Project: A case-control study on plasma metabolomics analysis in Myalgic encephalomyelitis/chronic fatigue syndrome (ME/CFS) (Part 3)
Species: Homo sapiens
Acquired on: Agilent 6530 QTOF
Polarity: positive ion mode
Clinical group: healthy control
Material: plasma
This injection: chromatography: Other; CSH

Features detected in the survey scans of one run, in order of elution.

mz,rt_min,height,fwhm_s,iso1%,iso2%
422.380,3.10,7.1e3,2,-,-
267.253,3.10,3.3e3,4,-,-
1096.791,3.11,9.8e3,3,56,-
205.188,3.11,3.4e3,21,-,-
558.921,3.11,2.8e3,2,-,-
246.242,3.11,2.8e3,11,-,-
165.113,3.12,4.6e3,14,-,-
242.119,3.13,4.6e3,6,-,-
521.892,3.13,2.4e3,16,-,-
371.315,3.14,1.0e4,4,31,-
206.090,3.14,4.0e3,5,-,-
302.148,3.14,3.7e3,12,-,-
600.889,3.14,3.2e3,2,-,-
393.294,3.15,9.0e3,8,-,-
523.882,3.15,6.6e3,29,-,-
614.904,3.15,6.5e3,3,49,-
430.369,3.15,4.7e3,4,-,-
518.377,3.15,4.4e3,4,51,-
151.097,3.15,4.1e3,41,-,-
308.208,3.15,3.8e3,9,-,-
479.251,3.15,1.2e4,3,24,33
631.932,3.15,8.4e3,2,-,-
140.071,3.15,7.9e3,2,-,-
270.022,3.15,5.4e3,4,-,-
265.250,3.15,4.5e3,3,-,-
595.171,3.15,3.1e3,3,-,-
379.237,3.15,3.0e3,5,-,-
590.870,3.15,2.9e3,2,-,-
617.916,3.15,2.8e3,2,-,-
280.163,3.16,1.2e4,11,-,-
819.593,3.16,1.1e4,3,51,-
469.362,3.16,8.4e3,2,54,-
520.883,3.16,5.0e3,12,-,-
228.107,3.16,3.8e3,4,-,-
842.629,3.16,3.7e3,3,-,-
545.933,3.16,3.7e3,12,-,-
330.335,3.16,3.3e3,6,-,-
592.957,3.16,3.3e3,4,-,-
351.261,3.16,3.0e3,3,-,-
597.165,3.16,2.7e3,3,-,-
150.029,3.16,2.5e3,9,-,-
300.146,3.17,8.9e3,17,-,-
447.351,3.17,2.5e3,5,-,-
524.881,3.17,2.5e3,25,-,-
166.103,3.18,3.1e3,4,-,-
150.025,3.18,2.6e3,5,-,-
367.267,3.19,9.1e3,17,-,-
302.143,3.19,4.6e3,7,-,-
138.121,3.19,3.8e3,2,-,-
945.222,3.19,2.9e3,5,-,-
464.371,3.20,5.2e3,6,-,-
228.209,3.20,4.8e3,3,-,-
560.951,3.20,3.3e3,15,-,-
411.341,3.20,3.2e3,7,-,-
161.075,3.20,2.4e3,4,-,-
340.392,3.20,1.2e4,3,28,-
397.413,3.21,2.8e3,2,-,-
548.926,3.22,6.4e3,53,-,-
200.075,3.22,4.5e3,23,-,-
548.422,3.22,3.1e3,4,-,-
136.066,3.22,2.9e3,6,-,-
562.950,3.23,7.8e3,103,-,-
300.144,3.23,6.5e3,5,-,-
592.948,3.23,3.6e3,5,-,-
430.380,3.23,3.0e3,7,-,-
383.309,3.23,3.0e3,3,-,-
409.182,3.24,9.8e3,3,28,31
178.121,3.24,5.4e3,11,-,-
214.088,3.24,3.3e3,18,-,-
536.912,3.24,2.9e3,28,-,-
494.410,3.24,2.8e3,6,-,-
136.073,3.24,2.7e3,8,-,-
534.906,3.24,2.6e3,15,-,-
518.373,3.24,2.6e3,8,-,-
345.299,3.24,2.5e3,7,-,-
496.289,3.25,7.2e3,4,-,-
590.433,3.25,6.7e3,2,-,-
480.396,3.25,6.4e3,8,-,-
331.282,3.25,5.0e3,9,-,-
162.119,3.25,3.8e3,9,-,-
239.151,3.25,3.8e3,2,-,-
411.334,3.25,3.5e3,4,-,-
153.134,3.25,3.3e3,12,-,-
725.520,3.25,3.1e3,3,76,-
348.306,3.25,2.8e3,3,-,-
704.501,3.25,2.6e3,4,-,-
489.312,3.25,7.7e3,2,-,-
566.945,3.25,5.4e3,67,-,-
254.243,3.25,2.7e3,3,-,-
476.369,3.25,2.6e3,3,-,-
250.987,3.26,4.3e3,4,-,-
518.885,3.26,3.1e3,16,-,-
418.370,3.26,2.6e3,3,-,-
376.340,3.27,1.1e4,9,30,-
283.259,3.27,3.3e3,10,-,-
460.431,3.27,3.3e3,6,-,-
607.974,3.27,2.9e3,21,-,-
242.228,3.27,2.8e3,12,-,-
568.475,3.28,9.2e3,3,-,-
165.112,3.28,3.0e3,4,-,-
551.928,3.29,6.5e3,75,-,-
166.099,3.29,3.8e3,4,-,-
524.451,3.30,8.5e3,2,-,-
371.100,3.30,6.9e3,2,-,-
655.205,3.30,4.6e3,2,58,-
228.103,3.30,3.8e3,7,-,-
310.308,3.30,3.7e3,4,-,-
336.324,3.30,3.8e3,4,-,-
125.104,3.31,1.1e4,46,-,-
300.149,3.31,5.9e3,2,-,-
350.302,3.31,5.0e3,7,-,-
458.397,3.31,3.1e3,3,-,-
138.123,3.31,3.1e3,4,-,-
187.060,3.32,1.2e4,98,-,-
835.585,3.32,4.7e3,3,46,-
250.986,3.32,3.6e3,8,-,-
592.943,3.32,3.0e3,4,-,-
857.596,3.32,3.0e3,3,-,-
593.948,3.33,3.9e3,9,-,-
548.399,3.33,3.7e3,3,-,-
440.215,3.33,3.1e3,10,-,-
323.195,3.33,3.0e3,14,-,-
128.108,3.33,2.5e3,8,-,-
813.567,3.34,7.4e3,2,81,-
272.261,3.34,3.8e3,15,-,-
426.200,3.34,3.3e3,10,-,-
924.012,3.34,3.0e3,13,-,-
534.051,3.34,2.9e3,3,-,-
791.557,3.35,1.0e4,3,77,-
396.455,3.35,5.7e3,3,-,-
283.264,3.35,3.0e3,10,-,-
228.208,3.36,7.1e3,10,-,-
519.379,3.36,3.4e3,2,-,-
504.372,3.36,2.7e3,4,-,-
214.091,3.36,2.4e3,3,-,-
606.972,3.37,4.9e3,14,-,-
520.377,3.37,2.4e3,4,-,-
214.193,3.38,5.8e3,14,-,-
197.175,3.38,5.6e3,14,-,-
165.111,3.38,4.2e3,4,-,-
390.285,3.38,3.5e3,57,-,-
205.186,3.38,3.0e3,4,-,-
1388.972,3.39,3.3e3,2,-,-
331.288,3.39,3.2e3,3,-,-
302.147,3.39,2.7e3,3,-,-
606.466,3.39,2.6e3,5,-,-
545.929,3.40,3.7e3,18,-,-
239.150,3.40,3.1e3,13,-,-
122.060,3.40,1.2e4,21,-,-
144.982,3.40,2.9e3,39,-,-
1300.923,3.41,6.6e3,3,69,30
1344.949,3.41,4.9e3,3,103,-
153.132,3.41,2.7e3,3,-,-
126.099,3.41,2.6e3,3,-,-
567.417,3.42,1.2e4,3,-,-
566.412,3.42,1.0e4,3,-,-
1256.899,3.43,1.1e4,3,71,26
167.033,3.43,6.9e3,3,-,-
565.403,3.43,3.9e3,2,-,-
261.147,3.44,1.1e4,2,-,-
691.416,3.44,7.7e3,3,44,15
429.240,3.44,6.2e3,2,-,-
635.489,3.45,3.7e3,4,-,-
610.431,3.45,5.8e3,2,-,-
136.065,3.45,3.2e3,3,-,-
254.240,3.45,2.4e3,13,-,-
458.416,3.46,5.0e3,4,-,-
481.276,3.47,1.2e4,2,-,-
559.949,3.47,6.3e3,75,-,-
568.191,3.47,5.4e3,3,-,-
205.188,3.47,3.1e3,8,-,-
573.922,3.47,2.5e3,5,-,-
371.312,3.48,8.9e3,6,-,-
425.443,3.48,8.6e3,3,-,-
360.317,3.48,2.5e3,3,-,-
466.405,3.49,4.4e3,3,-,-
425.446,3.49,1.2e4,4,37,-
255.234,3.49,5.9e3,30,-,-
439.461,3.49,3.4e3,9,-,-
267.255,3.50,4.1e3,15,-,-
166.100,3.50,4.1e3,19,-,-
228.110,3.51,3.4e3,6,-,-
395.308,3.51,2.8e3,2,-,-
614.410,3.51,2.4e3,4,-,-
636.459,3.52,1.2e4,3,-,-
228.207,3.52,6.3e3,14,-,-
373.330,3.52,4.0e3,3,-,-
381.297,3.52,3.5e3,3,-,-
924.016,3.52,2.8e3,16,-,-
138.906,3.52,2.4e3,15,-,-
390.349,3.53,4.8e3,3,-,-
664.506,3.53,3.4e3,5,63,-
496.478,3.54,4.0e3,3,-,-
410.470,3.54,1.2e4,3,-,-
214.089,3.54,2.5e3,6,-,-
461.363,3.55,9.0e3,3,41,-
338.091,3.55,4.6e3,13,-,-
409.375,3.55,4.5e3,3,-,-
214.193,3.56,6.5e3,13,-,-
146.153,3.56,4.8e3,35,-,-
323.194,3.56,3.3e3,12,-,-
283.260,3.57,3.6e3,14,-,-
136.067,3.57,3.1e3,4,-,-
364.354,3.58,7.2e3,4,36,-
453.228,3.59,6.3e3,25,20,-
250.986,3.60,4.2e3,4,-,-
218.118,3.60,2.5e3,4,-,-
567.423,3.61,2.7e3,4,-,-
568.428,3.62,7.4e3,3,41,-
560.947,3.62,3.4e3,11,-,-
566.420,3.64,5.1e3,5,-,-
647.511,3.64,4.7e3,4,42,-
694.523,3.64,2.8e3,4,-,-
242.227,3.64,2.7e3,9,-,-
399.428,3.64,2.4e3,2,-,-
592.949,3.65,3.3e3,25,-,-
451.456,3.65,2.8e3,5,-,-
128.107,3.65,2.4e3,18,-,-
313.324,3.66,4.0e3,3,-,-
302.147,3.66,3.4e3,14,-,-
708.543,3.66,2.5e3,3,-,-
494.409,3.66,2.4e3,9,-,-
429.368,3.67,5.3e3,4,-,-
430.379,3.67,5.2e3,3,-,-
629.406,3.67,4.1e3,3,-,-
614.411,3.67,3.2e3,12,-,-
188.055,3.68,1.1e4,37,-,-
397.407,3.68,9.0e3,3,-,-
396.392,3.68,6.7e3,2,-,-
426.444,3.68,5.1e3,3,-,-
376.338,3.68,3.9e3,4,-,-
593.951,3.68,3.1e3,4,-,-
722.546,3.68,2.7e3,5,86,-
465.384,3.68,2.6e3,6,-,-
587.945,3.68,2.6e3,8,-,-
380.279,3.69,9.8e3,9,-,-
300.147,3.69,8.3e3,20,-,-
697.655,3.69,6.2e3,2,65,-
230.140,3.69,5.5e3,22,-,-
707.197,3.69,4.7e3,2,-,-
307.260,3.69,4.7e3,2,-,-
729.226,3.69,4.4e3,3,57,-
1368.681,3.69,4.0e3,2,76,-
1098.476,3.69,3.6e3,3,74,-
146.156,3.69,3.6e3,5,-,-
270.021,3.69,3.5e3,4,-,-
140.078,3.69,3.2e3,2,-,-
870.234,3.69,2.4e3,3,-,-
411.427,3.69,7.3e3,5,26,-
352.250,3.69,4.2e3,8,-,-
761.144,3.69,4.1e3,2,-,-
258.101,3.69,3.7e3,14,-,-
151.096,3.69,3.7e3,9,-,-
261.145,3.69,2.6e3,3,-,-
860.212,3.70,7.2e3,3,39,-
751.582,3.70,4.3e3,4,-,-
165.113,3.70,4.0e3,54,-,-
276.196,3.70,2.5e3,5,-,-
673.526,3.71,7.9e3,4,-,-
461.359,3.71,2.5e3,3,-,-
559.217,3.72,1.1e4,3,31,75
548.463,3.72,3.9e3,3,-,-
573.234,3.72,3.6e3,3,-,-
199.168,3.72,2.5e3,4,-,-
122.061,3.73,1.2e4,16,-,-
466.111,3.73,8.2e3,2,-,-
468.105,3.73,4.7e3,3,-,-
272.267,3.73,4.0e3,3,-,-
476.098,3.73,4.0e3,3,-,-
283.264,3.73,3.6e3,5,-,-
575.233,3.73,2.7e3,2,-,-
308.042,3.74,3.7e3,3,-,-
674.532,3.74,4.1e3,4,-,-
424.485,3.75,4.3e3,2,-,-
436.329,3.76,5.0e3,11,-,-
230.142,3.76,3.3e3,3,-,-
166.104,3.76,3.0e3,5,-,-
463.348,3.77,4.9e3,4,-,-
135.083,3.78,6.8e3,113,-,-
283.259,3.79,3.5e3,3,-,-
239.150,3.79,2.6e3,12,-,-
508.453,3.79,1.1e4,3,35,-
272.261,3.79,4.7e3,12,-,-
750.559,3.79,2.7e3,22,66,-
144.981,3.79,2.5e3,24,-,-
206.091,3.80,3.0e3,7,-,-
513.408,3.80,2.6e3,4,-,-
228.206,3.82,7.7e3,3,-,-
205.189,3.82,3.5e3,25,-,-
440.219,3.82,3.5e3,5,-,-
614.409,3.82,2.9e3,8,-,-
507.424,3.83,5.7e3,15,-,-
463.353,3.83,5.4e3,13,-,-
750.551,3.84,2.7e3,3,-,-
544.455,3.84,4.1e3,3,-,-
302.148,3.84,2.7e3,5,-,-
460.362,3.85,9.4e3,3,-,-
323.194,3.85,3.8e3,7,-,-
530.439,3.85,2.8e3,2,-,-
520.434,3.86,9.0e3,21,-,-
178.122,3.86,3.7e3,7,-,-
582.392,3.87,3.5e3,6,-,-
420.395,3.87,2.9e3,5,-,-
136.068,3.88,3.0e3,4,-,-
809.607,3.88,2.6e3,3,49,-
122.061,3.89,1.2e4,10,-,-
242.222,3.89,3.3e3,12,-,-
276.198,3.89,2.5e3,11,-,-
136.072,3.89,2.4e3,5,-,-
122.066,3.89,9.9e3,5,-,-
560.949,3.89,3.2e3,14,-,-
661.525,3.89,2.6e3,4,60,-
439.465,3.89,2.5e3,6,-,-
255.234,3.90,6.5e3,75,-,-
464.380,3.90,4.9e3,20,-,-
643.212,3.90,4.2e3,3,-,-
642.210,3.92,5.3e3,3,-,-
151.093,3.92,2.6e3,6,-,-
644.206,3.92,2.5e3,2,-,-
433.324,3.92,2.4e3,2,-,-
934.638,3.93,8.4e3,2,54,30
214.089,3.93,2.8e3,6,-,-
134.098,3.93,2.7e3,6,-,-
572.364,3.93,2.5e3,13,-,-
206.093,3.95,2.8e3,9,-,-
166.099,3.96,3.6e3,9,-,-
283.262,3.97,4.3e3,30,-,-
239.147,3.97,2.8e3,7,-,-
465.392,3.98,3.0e3,4,-,-
219.201,3.98,2.6e3,3,-,-
438.502,3.99,7.5e3,3,-,-
433.330,3.99,4.0e3,9,-,-
214.089,3.99,2.4e3,2,-,-
439.483,3.99,2.4e3,3,-,-
242.121,4.00,4.6e3,40,-,-
548.926,4.00,4.0e3,51,-,-
521.438,4.00,3.9e3,18,-,-
552.196,4.00,3.3e3,2,45,-
352.107,4.00,3.0e3,29,-,-
500.463,4.00,2.7e3,14,-,-
228.104,4.01,4.1e3,5,-,-
610.468,4.01,3.0e3,4,52,-
534.450,4.01,2.8e3,8,53,-
197.178,4.02,4.9e3,3,-,-
592.941,4.02,2.9e3,6,-,-
153.134,4.02,2.8e3,2,-,-
381.292,4.02,2.6e3,6,-,-
454.479,4.03,3.5e3,3,-,-
323.196,4.03,2.6e3,5,-,-
453.479,4.03,7.1e3,4,-,-
338.093,4.03,6.0e3,29,-,-
352.245,4.03,3.9e3,7,-,-
228.107,4.04,3.0e3,8,-,-
613.161,4.04,2.4e3,3,57,-
435.321,4.05,5.8e3,8,-,-
614.409,4.06,3.6e3,6,-,-
254.242,4.06,2.8e3,13,-,-
240.227,4.07,8.0e3,62,-,-
138.126,4.07,4.8e3,47,-,-
230.138,4.07,3.7e3,5,-,-
198.861,4.07,2.5e3,6,-,-
524.511,4.07,2.4e3,3,-,-
302.144,4.08,3.4e3,15,-,-
228.105,4.09,3.5e3,2,-,-
178.121,4.10,4.8e3,5,-,-
453.228,4.11,7.0e3,31,22,-
436.332,4.12,2.8e3,9,-,-
803.240,4.13,7.6e3,3,80,49
399.345,4.13,4.7e3,14,-,-
614.418,4.13,2.8e3,5,-,-
560.950,4.13,2.7e3,28,-,-
239.150,4.13,2.7e3,8,-,-
512.463,4.13,2.6e3,4,-,-
570.443,4.14,8.7e3,5,-,-
571.445,4.14,5.5e3,5,-,-
778.558,4.14,2.4e3,5,-,-
750.553,4.15,3.1e3,5,-,-
199.173,4.16,2.5e3,6,-,-
205.188,4.17,4.0e3,3,-,-
800.411,4.18,7.4e3,4,34,61
697.524,4.18,5.2e3,3,37,-
739.514,4.18,4.8e3,5,-,-
781.502,4.18,4.2e3,4,-,-
740.523,4.18,3.8e3,4,-,-
592.942,4.18,3.3e3,28,-,-
678.544,4.18,2.8e3,3,-,-
545.935,4.18,2.4e3,4,-,-
242.226,4.18,4.3e3,20,-,-
228.104,4.18,3.5e3,4,-,-
533.909,4.18,3.1e3,5,-,-
740.534,4.18,2.8e3,5,-,-
750.548,4.18,2.6e3,7,-,-
281.165,4.18,2.5e3,7,-,-
806.554,4.19,7.1e3,5,53,24
205.189,4.19,4.4e3,14,-,-
323.195,4.19,2.7e3,33,-,-
166.099,4.20,4.0e3,12,-,-
522.464,4.21,1.1e4,3,27,-
536.478,4.21,4.8e3,4,-,-
200.075,4.21,4.4e3,5,-,-
